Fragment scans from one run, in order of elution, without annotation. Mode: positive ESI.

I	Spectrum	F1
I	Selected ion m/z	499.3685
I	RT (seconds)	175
mz | I
116.1048 | 999
117.1075 | 560
306.9555 | 520
331.1953 | 479
406.8276 | 469
441.3163 | 438
102.0998 | 408
430.6894 | 398
102.0870 | 377
302.1963 | 336
196.9434 | 275
208.8872 | 275
240.9164 | 275
330.8151 | 265
393.0674 | 265
143.1688 | 255
424.2983 | 214
499.3694 | 204
//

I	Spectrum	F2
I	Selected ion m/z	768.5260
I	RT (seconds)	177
mz | I
585.3916 | 999
768.5318 | 945
385.2665 | 869
184.1656 | 597
438.8527 | 521
166.1588 | 500
244.7593 | 478
505.8440 | 478
302.1939 | 445
614.7855 | 445
184.1877 | 423
442.9569 | 423
467.3504 | 413
202.1024 | 380
226.9506 | 380
220.9340 | 369
679.0754 | 369
458.7328 | 358
//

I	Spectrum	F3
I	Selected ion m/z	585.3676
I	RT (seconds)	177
mz | I
102.0918 | 999
585.3715 | 956
202.1086 | 634
285.1908 | 569
150.8986 | 548
387.2644 | 537
284.1916 | 483
48.0099 | 473
156.9484 | 473
159.0952 | 473
424.4459 | 440
130.8815 | 408
387.1900 | 408
471.3432 | 398
504.2650 | 398
385.2643 | 376
424.1876 | 376
386.2722 | 365
//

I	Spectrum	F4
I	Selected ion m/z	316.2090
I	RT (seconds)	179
mz | I
102.0909 | 999
123.1151 | 530
128.1042 | 460
115.0370 | 359
260.0560 | 211
233.0690 | 185
240.0949 | 180
154.0163 | 174
107.0465 | 171
184.1587 | 171
156.9856 | 165
126.0291 | 153
196.0669 | 151
301.0934 | 151
192.0438 | 148
93.0659 | 139
126.0059 | 136
142.0775 | 136
//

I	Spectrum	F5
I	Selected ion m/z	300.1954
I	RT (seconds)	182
mz | I
216.1181 | 999
143.0936 | 838
145.0480 | 720
123.1158 | 677
116.1023 | 546
202.1056 | 478
213.1662 | 428
100.0432 | 341
99.0448 | 335
102.0914 | 335
162.0738 | 335
227.1442 | 329
142.1188 | 323
145.9061 | 323
115.0359 | 316
217.1191 | 310
167.0835 | 298
101.0231 | 292
//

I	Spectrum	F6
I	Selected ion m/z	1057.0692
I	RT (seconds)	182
mz | I
943.9782 | 999
136.0720 | 797
461.1911 | 509
921.9972 | 451
475.8908 | 423
937.9364 | 423
431.7882 | 365
114.1030 | 355
260.8109 | 355
880.8082 | 355
551.0624 | 336
714.7496 | 317
863.6669 | 317
945.0330 | 317
967.9382 | 317
991.1740 | 317
546.0045 | 307
944.9936 | 307
//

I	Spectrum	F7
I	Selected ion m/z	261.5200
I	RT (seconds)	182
mz | I
116.1069 | 999
102.0895 | 861
192.9386 | 701
164.9882 | 659
159.0649 | 595
134.9752 | 574
123.1131 | 553
101.0277 | 542
194.9482 | 521
99.0413 | 500
103.0962 | 500
120.0572 | 500
182.9389 | 500
170.0424 | 489
170.1047 | 489
160.1036 | 478
113.9412 | 436
202.1036 | 425
//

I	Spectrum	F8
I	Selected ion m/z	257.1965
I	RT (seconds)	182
mz | I
123.1162 | 999
116.1044 | 919
224.9906 | 659
158.0949 | 549
234.9568 | 549
212.1532 | 519
143.0734 | 509
131.0707 | 500
156.9059 | 500
128.1067 | 490
179.9548 | 490
156.0742 | 460
196.9599 | 460
159.1025 | 450
197.0828 | 440
116.0500 | 420
179.0002 | 420
197.9780 | 420
//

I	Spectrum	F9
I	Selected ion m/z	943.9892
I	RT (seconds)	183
mz | I
943.9840 | 999
763.2625 | 611
556.9093 | 599
676.2872 | 533
389.0052 | 522
453.9236 | 500
132.9801 | 477
409.0705 | 477
782.8751 | 444
327.2261 | 411
658.8794 | 400
328.8881 | 389
826.8540 | 389
820.9466 | 355
689.2111 | 333
744.0018 | 333
489.4862 | 311
629.4300 | 300
//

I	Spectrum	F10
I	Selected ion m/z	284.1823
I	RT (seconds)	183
mz | I
145.0485 | 999
202.1063 | 853
123.1172 | 704
203.1099 | 301
102.0933 | 257
142.8783 | 200
144.0694 | 178
266.0639 | 171
146.0507 | 149
112.1193 | 143
126.0560 | 143
275.1727 | 140
105.0680 | 136
101.0181 | 133
121.0998 | 133
99.0432 | 130
127.0389 | 120
140.1412 | 120
//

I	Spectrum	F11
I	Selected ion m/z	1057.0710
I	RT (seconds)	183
mz | I
943.9870 | 999
136.0720 | 708
944.9907 | 541
943.8223 | 340
779.6372 | 312
302.9615 | 305
958.7831 | 264
888.2199 | 257
981.9344 | 257
648.9746 | 243
822.7611 | 236
798.4901 | 208
1053.7302 | 208
662.1328 | 173
1005.1915 | 173
734.7847 | 166
708.7283 | 153
137.0854 | 146
//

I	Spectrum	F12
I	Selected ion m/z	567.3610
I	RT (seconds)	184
mz | I
202.1057 | 999
486.2955 | 543
485.2807 | 511
145.0447 | 393
145.0755 | 370
435.1285 | 354
452.7328 | 338
555.7684 | 338
160.0608 | 330
315.1165 | 307
538.8520 | 307
123.1344 | 291
350.2354 | 291
367.2631 | 291
395.8025 | 275
487.2913 | 268
480.1776 | 260
238.9522 | 252
//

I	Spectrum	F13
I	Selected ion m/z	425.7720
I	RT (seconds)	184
mz | I
202.1041 | 999
284.6839 | 904
123.1165 | 630
184.1323 | 510
143.0874 | 384
284.1813 | 277
285.1902 | 200
183.8123 | 181
264.1648 | 181
326.2223 | 169
245.1485 | 166
397.7413 | 166
367.2565 | 151
100.0512 | 148
181.0219 | 148
384.7379 | 148
102.0882 | 138
228.1207 | 138
//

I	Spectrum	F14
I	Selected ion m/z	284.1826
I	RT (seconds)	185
mz | I
145.0496 | 999
99.0450 | 576
101.0242 | 465
202.1080 | 350
69.0974 | 276
144.9198 | 267
107.0853 | 244
125.1170 | 239
143.0950 | 230
260.9045 | 212
99.0603 | 207
127.0360 | 207
123.9885 | 198
146.0530 | 198
201.0906 | 198
123.1190 | 193
204.1107 | 193
120.0792 | 189
//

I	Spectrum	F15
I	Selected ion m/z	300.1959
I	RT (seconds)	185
mz | I
202.1075 | 999
102.0913 | 840
123.1167 | 707
145.0469 | 463
216.1240 | 280
128.1023 | 259
159.0641 | 256
176.0884 | 236
128.0393 | 177
143.0926 | 168
95.0873 | 156
127.0570 | 153
148.1726 | 153
217.1277 | 153
99.0434 | 141
111.0261 | 141
228.1276 | 141
248.9341 | 141
//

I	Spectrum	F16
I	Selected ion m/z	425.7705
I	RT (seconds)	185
mz | I
202.1042 | 999
203.1071 | 794
123.1165 | 697
245.1479 | 648
184.1353 | 616
324.2168 | 594
285.1844 | 578
144.0896 | 351
197.1362 | 319
325.7123 | 313
295.8909 | 297
143.0902 | 281
284.1786 | 275
325.2060 | 270
126.0561 | 254
228.1216 | 243
147.0361 | 232
285.6862 | 227
//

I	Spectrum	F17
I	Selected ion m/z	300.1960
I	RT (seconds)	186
mz | I
102.0909 | 999
145.0479 | 902
123.1163 | 682
202.1069 | 536
128.1071 | 381
159.0645 | 362
121.1005 | 270
216.1240 | 268
99.0428 | 255
101.0248 | 233
115.0365 | 196
103.0921 | 190
100.0482 | 171
203.1078 | 155
172.0471 | 134
280.0946 | 126
184.1747 | 122
250.1289 | 115
//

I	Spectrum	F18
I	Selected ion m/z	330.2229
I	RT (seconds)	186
mz | I
116.1059 | 999
123.1181 | 440
153.8396 | 440
142.1276 | 424
116.0095 | 392
117.1119 | 376
114.0923 | 360
61.8854 | 296
245.0553 | 296
237.1100 | 288
115.0425 | 280
145.0541 | 264
227.9533 | 264
285.7155 | 248
149.1312 | 240
314.2447 | 120
255.0352 | 40
//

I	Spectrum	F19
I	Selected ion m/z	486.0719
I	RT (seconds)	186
mz | I
254.0000 | 999
219.0464 | 819
159.9147 | 606
202.0883 | 584
219.0241 | 584
126.0146 | 553
297.1729 | 553
154.9847 | 542
191.9449 | 521
49.0750 | 500
359.0705 | 500
216.0064 | 489
111.0157 | 478
202.1420 | 457
335.0571 | 457
176.0647 | 446
266.9968 | 446
412.8436 | 425
//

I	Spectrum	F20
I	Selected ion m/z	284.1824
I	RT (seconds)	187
mz | I
145.0478 | 999
202.1049 | 653
143.0950 | 640
123.1172 | 548
161.9828 | 313
150.9427 | 294
195.0958 | 294
124.1149 | 287
231.1287 | 281
144.0657 | 274
108.0659 | 268
155.0021 | 248
102.0883 | 222
208.9189 | 222
199.9267 | 209
200.1125 | 189
54.0811 | 144
163.0587 | 124
//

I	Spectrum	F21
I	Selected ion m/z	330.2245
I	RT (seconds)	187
mz | I
116.1057 | 999
142.1303 | 199
117.1080 | 188
147.9838 | 188
93.0699 | 181
206.8842 | 178
171.0617 | 174
115.0387 | 160
180.8775 | 160
49.0610 | 153
112.0815 | 149
118.0918 | 146
250.9134 | 139
266.9416 | 139
123.1163 | 135
154.1138 | 135
126.0383 | 124
222.1013 | 114
//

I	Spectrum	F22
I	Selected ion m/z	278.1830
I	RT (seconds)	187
mz | I
115.0382 | 999
216.1176 | 774
202.1063 | 752
140.1437 | 569
149.0228 | 559
203.1111 | 559
192.9832 | 548
144.9894 | 537
124.1216 | 483
145.0625 | 473
167.9236 | 473
150.0905 | 419
159.0250 | 408
198.9289 | 408
183.9421 | 398
228.1247 | 398
99.0465 | 387
123.1125 | 387
//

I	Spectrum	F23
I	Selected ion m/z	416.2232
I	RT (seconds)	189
mz | I
216.1239 | 999
217.1305 | 482
123.1164 | 406
242.1379 | 352
115.0370 | 337
159.0637 | 291
99.0441 | 287
102.0917 | 287
124.1254 | 218
130.0425 | 218
115.0659 | 207
209.9990 | 199
176.0899 | 180
202.0966 | 172
223.1049 | 172
228.1185 | 165
243.9223 | 161
145.0516 | 157
//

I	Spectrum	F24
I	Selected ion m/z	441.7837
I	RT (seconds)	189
mz | I
202.1074 | 999
242.1443 | 455
159.0661 | 433
184.1309 | 419
380.8749 | 382
102.0905 | 360
145.0516 | 353
302.9651 | 353
217.1281 | 345
160.0623 | 338
228.1425 | 338
303.8839 | 309
99.0403 | 301
110.0947 | 301
372.0621 | 301
253.1567 | 294
307.1088 | 287
220.0857 | 279
//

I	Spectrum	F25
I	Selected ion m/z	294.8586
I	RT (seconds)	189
mz | I
145.0476 | 999
102.0896 | 636
202.1057 | 545
123.1174 | 412
216.1164 | 348
246.1094 | 208
115.0383 | 201
127.9987 | 201
99.0424 | 197
97.9539 | 185
159.0706 | 185
271.0873 | 185
204.1078 | 178
101.0212 | 174
145.0180 | 159
224.0543 | 159
143.0925 | 155
184.0958 | 155
//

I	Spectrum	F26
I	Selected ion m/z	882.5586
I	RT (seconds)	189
mz | I
706.1874 | 999
102.0923 | 982
782.7808 | 877
184.1739 | 841
751.5405 | 736
460.6659 | 719
461.9355 | 701
717.8346 | 701
499.3060 | 684
424.9995 | 649
583.3654 | 649
699.4385 | 649
386.2896 | 631
564.9138 | 631
669.4207 | 631
124.1171 | 614
345.2323 | 614
580.7771 | 614
//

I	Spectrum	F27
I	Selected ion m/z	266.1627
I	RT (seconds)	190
mz | I
196.1094 | 999
130.0129 | 423
145.0501 | 379
123.1168 | 372
91.0543 | 357
103.0922 | 357
152.0596 | 343
127.0052 | 335
186.9776 | 335
117.0557 | 328
154.0419 | 328
174.0761 | 321
223.0836 | 321
144.8765 | 306
92.0586 | 299
118.0592 | 299
120.0616 | 299
197.1132 | 292
//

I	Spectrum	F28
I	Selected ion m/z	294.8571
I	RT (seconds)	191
mz | I
123.1141 | 999
126.0514 | 639
202.1062 | 628
124.1192 | 566
239.9593 | 556
99.0428 | 546
271.0969 | 546
216.1147 | 536
100.0432 | 515
144.0918 | 505
102.0881 | 474
129.1022 | 474
217.9587 | 474
111.9254 | 463
211.0472 | 463
110.0947 | 443
228.1153 | 443
97.9933 | 433
//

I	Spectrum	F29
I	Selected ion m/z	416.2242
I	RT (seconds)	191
mz | I
202.1057 | 999
216.1161 | 497
145.0479 | 457
237.1128 | 296
203.1278 | 276
124.0394 | 266
395.9570 | 261
163.0738 | 256
123.1123 | 251
215.0331 | 221
217.1280 | 221
313.9270 | 221
102.0877 | 216
255.1176 | 211
258.8924 | 211
268.9613 | 211
228.1154 | 201
332.0360 | 201
//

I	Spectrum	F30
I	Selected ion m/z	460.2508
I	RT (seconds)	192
mz | I
246.1286 | 999
247.1377 | 575
112.0835 | 397
253.0870 | 349
398.3608 | 342
225.0474 | 329
216.1261 | 308
279.8545 | 294
283.8209 | 287
110.0571 | 280
260.1589 | 274
189.0820 | 260
123.1190 | 253
201.8222 | 253
315.9226 | 253
341.2239 | 253
159.0625 | 246
221.9587 | 246
//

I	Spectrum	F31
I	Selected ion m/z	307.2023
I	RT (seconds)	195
mz | I
145.0483 | 999
116.1062 | 934
123.1132 | 890
101.0252 | 608
115.0402 | 586
173.0247 | 565
99.0463 | 554
132.8723 | 521
212.9223 | 510
218.1176 | 489
146.1082 | 467
148.0103 | 467
160.0657 | 456
184.1606 | 456
228.8826 | 456
286.1696 | 456
159.0600 | 423
152.9889 | 413
//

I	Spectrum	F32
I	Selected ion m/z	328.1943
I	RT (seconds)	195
mz | I
202.1044 | 999
145.0506 | 609
143.0885 | 601
159.0621 | 366
216.1155 | 244
176.0910 | 231
217.1192 | 215
123.1156 | 203
258.9084 | 203
93.0564 | 199
234.8899 | 199
259.0942 | 187
128.1023 | 183
149.0728 | 183
197.0103 | 183
203.1052 | 171
147.0553 | 166
166.9628 | 162
//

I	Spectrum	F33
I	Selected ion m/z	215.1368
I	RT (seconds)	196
mz | I
111.0540 | 999
179.1123 | 688
123.9818 | 520
137.0947 | 520
197.1331 | 520
113.0549 | 495
126.1319 | 470
112.0670 | 462
137.0738 | 462
116.1080 | 453
126.9671 | 445
180.1150 | 445
109.1091 | 428
152.1284 | 395
44.9835 | 378
94.0632 | 378
136.1081 | 378
94.8990 | 361
//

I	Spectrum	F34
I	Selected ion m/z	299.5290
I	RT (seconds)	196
mz | I
116.1075 | 999
123.1151 | 625
84.9629 | 303
227.1394 | 289
203.0994 | 265
118.0030 | 260
97.1008 | 256
152.0891 | 246
216.1261 | 246
162.0783 | 237
138.9655 | 223
163.0026 | 213
115.0402 | 208
275.1231 | 208
194.9094 | 199
128.9801 | 194
142.0847 | 189
145.0469 | 189
//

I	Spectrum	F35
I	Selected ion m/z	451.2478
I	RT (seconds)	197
mz | I
237.1184 | 999
238.1231 | 156
216.1057 | 111
273.1262 | 101
142.1322 | 97
435.2134 | 93
215.9769 | 88
244.1305 | 86
358.0224 | 86
202.1107 | 80
264.0775 | 80
339.2854 | 80
135.9947 | 78
355.0196 | 78
186.8879 | 76
225.9860 | 76
377.0814 | 76
209.1518 | 72
//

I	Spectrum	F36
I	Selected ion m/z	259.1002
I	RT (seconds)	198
mz | I
158.0932 | 999
159.1026 | 988
224.9872 | 699
117.0557 | 633
132.0842 | 633
118.0679 | 611
231.0317 | 577
240.0174 | 555
187.0213 | 533
185.1188 | 522
116.0715 | 500
240.1907 | 500
147.0191 | 488
239.9656 | 488
144.0811 | 477
196.9595 | 477
214.1205 | 477
119.0844 | 466
//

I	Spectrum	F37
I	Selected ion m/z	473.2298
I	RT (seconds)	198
mz | I
159.0926 | 999
289.1034 | 886
116.1037 | 867
271.1005 | 867
341.2497 | 867
390.1760 | 829
123.1168 | 811
213.0501 | 792
242.0885 | 754
96.0758 | 735
417.1941 | 716
203.1137 | 679
228.0914 | 679
259.0974 | 679
386.0665 | 659
450.3094 | 641
200.0222 | 622
237.1189 | 622
//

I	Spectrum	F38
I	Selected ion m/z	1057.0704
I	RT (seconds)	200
mz | I
943.9985 | 999
806.7468 | 513
136.0694 | 441
107.9646 | 414
709.5616 | 378
944.9576 | 369
606.6749 | 360
142.0446 | 351
629.3063 | 351
762.8679 | 351
119.0390 | 342
158.9673 | 333
139.0432 | 315
870.1446 | 315
483.0220 | 306
576.4784 | 306
922.9302 | 306
738.3675 | 297
//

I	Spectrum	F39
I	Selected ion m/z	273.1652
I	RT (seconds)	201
mz | I
271.1783 | 999
185.1180 | 889
198.1256 | 582
183.0990 | 533
100.0972 | 362
109.0240 | 349
169.0864 | 349
171.0982 | 349
199.1290 | 349
271.2062 | 349
216.9348 | 343
226.1638 | 343
202.0969 | 337
186.1205 | 325
128.0620 | 300
146.0988 | 294
227.1313 | 294
227.1153 | 288
//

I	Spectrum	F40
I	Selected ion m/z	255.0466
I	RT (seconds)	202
mz | I
159.1013 | 999
144.0799 | 987
240.0194 | 700
238.0165 | 676
143.0708 | 598
130.0638 | 485
158.0929 | 467
234.9418 | 371
216.9111 | 365
212.1853 | 329
95.8633 | 305
132.0797 | 305
150.9818 | 299
191.0909 | 293
195.0957 | 293
253.1409 | 275
145.0972 | 269
89.1017 | 263
//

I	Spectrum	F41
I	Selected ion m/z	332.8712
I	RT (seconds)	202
mz | I
202.1064 | 999
145.0469 | 907
216.1245 | 754
123.1122 | 723
159.0679 | 595
156.1017 | 552
126.0538 | 466
59.9666 | 435
245.1537 | 331
315.1838 | 306
99.0378 | 282
203.1071 | 282
102.0903 | 276
115.0381 | 276
146.0481 | 264
184.1252 | 264
97.8791 | 257
217.1223 | 239
//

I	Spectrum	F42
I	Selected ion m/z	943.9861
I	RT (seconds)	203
mz | I
943.9994 | 999
547.4990 | 524
442.4877 | 398
674.7511 | 369
276.0088 | 359
383.9070 | 359
418.8587 | 330
756.6510 | 330
597.1860 | 281
711.6566 | 271
669.7659 | 262
561.0366 | 252
769.9863 | 252
522.6840 | 242
309.0967 | 233
460.5463 | 233
644.8793 | 233
614.5682 | 223
//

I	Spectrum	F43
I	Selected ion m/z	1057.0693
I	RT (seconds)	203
mz | I
943.9741 | 999
419.3313 | 565
387.9344 | 478
785.6682 | 478
533.8094 | 445
479.6895 | 434
136.0656 | 413
529.8710 | 413
921.1945 | 402
578.8170 | 391
899.6702 | 380
835.7035 | 348
923.0319 | 348
944.9483 | 326
748.2647 | 304
944.0303 | 271
770.6504 | 261
820.6733 | 250
//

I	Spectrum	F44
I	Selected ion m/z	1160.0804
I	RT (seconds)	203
mz | I
239.0879 | 999
240.0897 | 129
241.0677 | 83
159.0676 | 78
179.0190 | 75
240.1322 | 67
157.0681 | 62
299.1971 | 60
242.0767 | 54
943.9879 | 54
118.9650 | 52
177.0802 | 52
241.0924 | 49
147.0336 | 46
975.2477 | 46
1068.9105 | 46
134.9568 | 45
237.0393 | 45
//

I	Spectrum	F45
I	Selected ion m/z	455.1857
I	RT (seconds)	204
mz | I
239.0888 | 999
182.0222 | 684
127.0771 | 555
270.9989 | 472
216.0589 | 426
130.9270 | 416
332.8599 | 379
437.3070 | 361
192.8089 | 351
259.0623 | 342
365.9409 | 342
325.8272 | 314
249.9085 | 305
144.1732 | 278
240.0890 | 268
436.2421 | 240
358.0188 | 213
434.1577 | 166
//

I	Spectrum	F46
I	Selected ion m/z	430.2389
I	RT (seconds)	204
mz | I
216.1201 | 999
99.0464 | 480
123.1149 | 461
217.1275 | 418
159.0658 | 370
196.0421 | 279
317.2012 | 235
230.0315 | 230
309.3418 | 230
221.8669 | 221
285.1773 | 221
176.0887 | 211
247.0565 | 202
242.1304 | 197
190.8983 | 192
222.8672 | 192
334.8529 | 192
54.0210 | 187
//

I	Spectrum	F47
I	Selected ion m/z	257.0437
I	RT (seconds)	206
mz | I
159.1042 | 999
144.0791 | 659
240.0177 | 520
238.0217 | 342
130.0617 | 333
158.0921 | 330
117.0565 | 301
224.9947 | 225
223.0004 | 200
209.9722 | 178
181.9631 | 165
132.0803 | 162
89.0604 | 159
131.0654 | 159
88.9439 | 155
234.9479 | 152
67.8899 | 149
143.0747 | 149
//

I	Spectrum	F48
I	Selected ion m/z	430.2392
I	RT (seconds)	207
mz | I
216.1204 | 999
176.0936 | 720
115.0411 | 697
217.1232 | 674
159.0623 | 503
102.0922 | 449
103.0983 | 426
295.9934 | 426
123.1145 | 418
218.1303 | 403
391.1712 | 403
331.2095 | 372
299.1832 | 341
59.9681 | 318
242.1411 | 318
101.8973 | 310
263.0530 | 302
55.0175 | 294
//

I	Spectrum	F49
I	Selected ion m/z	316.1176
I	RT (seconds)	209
mz | I
260.0607 | 999
300.0894 | 583
213.0007 | 541
171.9607 | 500
107.0460 | 479
262.0543 | 479
105.0394 | 468
123.1101 | 448
216.1196 | 448
228.1199 | 448
141.0333 | 437
156.0072 | 437
149.0654 | 406
197.0885 | 385
170.0658 | 375
223.0929 | 375
174.0735 | 343
146.0481 | 333
//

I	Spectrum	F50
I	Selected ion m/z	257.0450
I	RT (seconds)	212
mz | I
144.0801 | 999
159.1044 | 851
158.0949 | 754
240.0188 | 602
238.0247 | 562
223.0010 | 458
118.0658 | 411
117.0562 | 364
224.9963 | 353
209.9708 | 343
143.0726 | 325
196.9685 | 299
130.0605 | 281
198.1251 | 281
156.0818 | 209
103.0498 | 206
241.0244 | 198
131.0698 | 195
//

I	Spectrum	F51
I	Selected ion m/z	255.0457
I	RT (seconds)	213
mz | I
159.1035 | 999
158.0950 | 911
144.0807 | 713
143.0743 | 645
238.0240 | 490
221.9900 | 446
131.0706 | 374
224.9933 | 338
239.0303 | 318
130.0642 | 302
207.9733 | 295
222.9928 | 247
128.9915 | 243
234.9581 | 243
198.9906 | 227
115.0382 | 219
183.9042 | 215
132.0799 | 207
//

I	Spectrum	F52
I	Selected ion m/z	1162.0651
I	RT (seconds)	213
mz | I
241.0663 | 999
239.0878 | 767
242.0799 | 506
876.2490 | 352
260.1046 | 345
710.6643 | 345
181.0480 | 338
240.2001 | 331
180.8587 | 295
237.1835 | 295
450.8167 | 295
764.6770 | 281
691.7012 | 267
744.5781 | 267
557.6193 | 253
888.1495 | 253
486.0052 | 239
976.8275 | 239
//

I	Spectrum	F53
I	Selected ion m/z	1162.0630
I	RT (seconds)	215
mz | I
241.0671 | 999
181.0474 | 604
655.8184 | 495
769.1035 | 428
124.1216 | 386
287.2012 | 378
443.2294 | 361
552.6625 | 361
242.0845 | 353
729.4701 | 353
270.8746 | 336
985.4753 | 336
704.5176 | 319
127.0346 | 311
978.9067 | 302
541.2440 | 294
702.8069 | 294
943.9757 | 294
//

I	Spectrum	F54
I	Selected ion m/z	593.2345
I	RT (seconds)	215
mz | I
328.0835 | 999
329.0890 | 596
265.0385 | 483
330.0837 | 457
344.8703 | 344
209.9963 | 331
327.9939 | 331
371.8436 | 304
162.9825 | 298
329.0618 | 298
341.8386 | 271
217.0843 | 265
236.0179 | 265
255.0352 | 265
150.9525 | 258
189.1041 | 258
305.6702 | 258
266.0123 | 238
//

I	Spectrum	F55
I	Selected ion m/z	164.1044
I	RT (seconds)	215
mz | I
107.0723 | 999
106.0640 | 577
162.2845 | 51
//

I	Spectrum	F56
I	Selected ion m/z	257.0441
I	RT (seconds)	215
mz | I
144.0808 | 999
158.0939 | 803
240.0203 | 551
117.0576 | 385
159.1034 | 377
143.0693 | 356
238.0228 | 314
207.9774 | 302
224.9964 | 293
185.1190 | 288
198.1250 | 276
115.0489 | 252
221.9895 | 237
128.0484 | 228
130.0655 | 219
160.1061 | 205
102.9630 | 187
223.9795 | 172
//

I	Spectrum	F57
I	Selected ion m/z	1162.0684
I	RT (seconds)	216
mz | I
242.0750 | 999
241.0684 | 874
243.0856 | 624
187.0596 | 614
970.2141 | 520
549.7186 | 510
800.8102 | 489
709.7683 | 468
651.5032 | 448
796.6419 | 448
921.8177 | 448
239.0910 | 416
240.0917 | 416
737.9834 | 395
260.0887 | 385
752.6985 | 385
960.8010 | 385
181.0462 | 375
//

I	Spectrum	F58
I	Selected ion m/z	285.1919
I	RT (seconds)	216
mz | I
198.1266 | 999
185.1173 | 545
199.1283 | 482
218.8681 | 405
185.0912 | 391
97.0970 | 384
226.1659 | 363
240.1669 | 342
211.1401 | 328
184.1140 | 321
212.1346 | 321
100.9333 | 314
133.1663 | 307
128.0597 | 300
145.0541 | 293
206.1320 | 293
157.1431 | 280
183.1035 | 280
//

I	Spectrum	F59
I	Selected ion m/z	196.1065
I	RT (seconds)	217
mz | I
156.9559 | 999
138.9492 | 579
172.0157 | 568
177.0062 | 547
157.9600 | 526
93.0680 | 379
//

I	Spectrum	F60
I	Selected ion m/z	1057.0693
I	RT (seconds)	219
mz | I
944.0104 | 999
136.0700 | 805
302.2068 | 438
445.3183 | 398
759.0782 | 387
107.9624 | 377
725.7541 | 377
205.0529 | 367
686.7263 | 367
714.9949 | 367
784.6641 | 367
694.8715 | 357
684.8811 | 347
159.1805 | 336
537.8130 | 336
771.8928 | 336
711.1893 | 326
944.9603 | 326
//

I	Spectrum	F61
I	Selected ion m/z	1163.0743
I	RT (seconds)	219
mz | I
242.0767 | 999
243.0902 | 102
784.8815 | 95
241.0599 | 88
610.7205 | 88
242.0173 | 82
732.7308 | 81
623.1882 | 75
846.7122 | 75
715.9852 | 70
768.4901 | 68
846.7933 | 68
242.9068 | 66
243.8694 | 66
912.0887 | 66
75.9191 | 65
120.0072 | 65
707.9021 | 65
//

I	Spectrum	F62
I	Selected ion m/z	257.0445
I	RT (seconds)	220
mz | I
144.0795 | 999
159.1024 | 696
158.0958 | 537
240.0196 | 487
238.0217 | 449
130.0625 | 359
224.9934 | 355
117.0548 | 354
222.9997 | 335
207.9720 | 305
143.0730 | 289
209.9742 | 284
157.0890 | 102
194.9744 | 101
132.0788 | 100
223.9917 | 97
129.0548 | 96
160.1063 | 91
//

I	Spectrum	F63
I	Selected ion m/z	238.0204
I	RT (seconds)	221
mz | I
144.0792 | 999
130.0614 | 628
158.0947 | 516
117.0552 | 401
159.1015 | 386
238.0199 | 335
143.0723 | 305
91.0494 | 296
209.9701 | 257
207.9742 | 253
142.0649 | 205
223.0001 | 205
116.0600 | 178
192.0855 | 178
62.9073 | 166
194.9374 | 166
156.0769 | 163
67.9457 | 151
//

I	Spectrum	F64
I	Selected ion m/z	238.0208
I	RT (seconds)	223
mz | I
144.0806 | 999
158.0954 | 696
143.0729 | 670
222.9978 | 645
159.1027 | 621
117.0566 | 446
209.9687 | 446
224.9931 | 378
238.0208 | 299
207.9736 | 288
130.0648 | 284
157.0865 | 269
221.9932 | 260
145.0812 | 203
132.0780 | 201
129.0567 | 198
223.9865 | 192
115.0532 | 150
//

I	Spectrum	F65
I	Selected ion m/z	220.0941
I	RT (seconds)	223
mz | I
135.0430 | 999
136.0470 | 206
134.0911 | 102
89.9568 | 97
107.0589 | 95
79.0270 | 91
119.9612 | 89
132.9182 | 86
135.0794 | 80
207.9705 | 80
128.0280 | 77
167.9958 | 69
136.9155 | 55
136.9714 | 53
135.1257 | 27
135.9669 | 24
//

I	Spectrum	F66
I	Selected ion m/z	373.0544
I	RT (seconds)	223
mz | I
240.0200 | 999
158.0941 | 564
144.0794 | 547
238.0217 | 533
159.1021 | 450
130.0633 | 280
160.1071 | 274
224.9888 | 178
239.0250 | 176
222.9960 | 169
223.9918 | 107
131.0788 | 101
207.9724 | 101
186.8526 | 96
196.9641 | 96
178.0375 | 94
132.0894 | 91
114.0547 | 89
//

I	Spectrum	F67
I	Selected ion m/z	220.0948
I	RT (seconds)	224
mz | I
135.0428 | 999
136.0454 | 471
92.0243 | 401
194.9400 | 217
105.0700 | 213
66.9729 | 209
142.0207 | 209
150.0854 | 197
79.9373 | 192
91.0512 | 188
147.1108 | 180
82.8915 | 176
78.0304 | 160
97.9263 | 160
151.0012 | 160
161.0922 | 151
192.9912 | 131
110.0383 | 111
//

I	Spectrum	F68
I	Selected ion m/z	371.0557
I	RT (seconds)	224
mz | I
238.0221 | 999
159.1034 | 719
240.0188 | 395
144.0793 | 314
117.0562 | 268
158.0935 | 226
224.9933 | 222
239.0275 | 180
222.9956 | 150
211.9823 | 143
146.0800 | 137
132.0792 | 130
156.0631 | 114
209.9694 | 114
213.1482 | 102
145.0928 | 93
325.0729 | 87
116.0522 | 85
//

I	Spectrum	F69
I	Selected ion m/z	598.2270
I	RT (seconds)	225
mz | I
242.0783 | 999
243.0799 | 359
330.0835 | 149
331.0844 | 136
379.1503 | 131
338.9554 | 101
117.9382 | 86
421.1182 | 84
248.0365 | 80
304.0746 | 80
420.0284 | 80
163.9952 | 79
267.0258 | 79
224.0303 | 77
266.0356 | 77
205.1555 | 75
380.1642 | 73
161.8661 | 72
//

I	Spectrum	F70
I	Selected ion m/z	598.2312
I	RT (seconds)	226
mz | I
242.0784 | 999
330.0857 | 372
380.1505 | 342
379.1463 | 278
243.0837 | 218
267.0343 | 152
333.9354 | 122
329.0973 | 116
331.0956 | 104
301.9056 | 98
304.0710 | 94
334.9728 | 92
100.1049 | 90
368.8974 | 90
209.9902 | 88
112.8771 | 86
327.1360 | 82
109.1132 | 78
//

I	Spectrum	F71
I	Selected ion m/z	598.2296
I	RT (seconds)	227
mz | I
242.0773 | 999
330.0805 | 290
329.0893 | 218
257.0368 | 205
243.0792 | 195
238.0168 | 185
265.0713 | 146
167.0116 | 139
331.0796 | 134
135.0446 | 128
162.9670 | 128
105.1333 | 126
152.9913 | 126
510.9328 | 126
158.9595 | 123
348.9774 | 123
223.2118 | 116
267.0271 | 116
//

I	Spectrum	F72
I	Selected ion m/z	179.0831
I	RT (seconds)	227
mz | I
152.0229 | 999
167.0733 | 981
172.0260 | 908
173.0352 | 890
124.0045 | 836
166.0615 | 799
136.0410 | 763
140.0540 | 726
151.0526 | 726
168.8716 | 726
115.0498 | 672
141.9780 | 636
170.9625 | 563
142.0135 | 545
117.9771 | 527
153.0652 | 527
133.0949 | 509
135.0377 | 472
//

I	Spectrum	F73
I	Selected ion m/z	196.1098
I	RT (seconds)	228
mz | I
156.9622 | 999
117.0558 | 825
118.0679 | 586
161.9523 | 554
180.0725 | 554
125.0034 | 543
136.0646 | 500
111.9950 | 489
91.0553 | 478
138.9573 | 413
194.0934 | 413
88.0340 | 402
115.0595 | 358
178.0802 | 304
164.8707 | 130
119.0693 | 98
//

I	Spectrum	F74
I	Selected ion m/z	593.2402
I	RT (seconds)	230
mz | I
328.0859 | 999
330.0852 | 582
236.0196 | 335
329.0852 | 253
255.0423 | 231
238.0231 | 207
239.0316 | 207
207.9948 | 169
254.0322 | 167
267.0412 | 164
265.0384 | 160
477.3951 | 131
237.0226 | 127
185.9966 | 124
257.0421 | 113
467.9529 | 111
131.9791 | 109
211.0214 | 93
//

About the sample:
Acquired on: maXis
Extract: methanol
Dose: 10 µM
Run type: standard
Project: NIH Pharmacologically Active Library
Repository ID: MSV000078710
